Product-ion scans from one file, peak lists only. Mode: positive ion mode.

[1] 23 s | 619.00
mz,intensity
341.109,100
601.091,29
391.130,12
244.050,8
376.084,5

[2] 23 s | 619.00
mz,intensity
341.103,100
601.103,28
391.130,11
244.051,8
376.073,4

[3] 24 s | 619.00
mz,intensity
341.120,100
601.104,26
391.136,11
244.058,8
376.091,4

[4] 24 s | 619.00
mz,intensity
341.100,100
601.101,25
391.144,10
244.061,7
376.090,4

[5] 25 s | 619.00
mz,intensity
341.102,100
601.095,27
391.141,11
244.043,8
376.062,4

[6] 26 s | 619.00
mz,intensity
341.106,100
601.076,23
391.119,9
244.038,7
376.079,4

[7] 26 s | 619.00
mz,intensity
341.116,100
601.106,27
391.133,11
244.049,8
376.076,4

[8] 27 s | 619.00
mz,intensity
341.120,100
601.127,25
391.130,10
244.051,8
376.104,4

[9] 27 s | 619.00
mz,intensity
341.104,100
601.095,24
391.135,10
244.046,8
376.075,4

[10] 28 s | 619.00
mz,intensity
341.102,100
601.086,23
391.129,10
244.046,8
376.059,4

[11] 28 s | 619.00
mz,intensity
341.099,100
601.109,38
391.142,15
244.048,10
376.093,6

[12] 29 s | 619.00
mz,intensity
341.118,100
601.111,26
391.136,10
244.052,8
376.075,4

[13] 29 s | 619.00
mz,intensity
341.093,100
601.086,25
391.112,10
244.035,8
376.045,4

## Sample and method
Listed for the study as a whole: Serratia, Stenotrophomonas, Pantoea, Xenorhabdus
Mass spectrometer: LTQ Velos
Preparation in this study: Bacterial isolates grown in culture with and without ferric iron, extracted, fractionated by HPLC, pooled peaks analysed by LC-MS/MS on LTQ Velos.
Material: bacterial culture extract
Study: Desferrioxamine from 9 bacteria in insects that feed from cycads
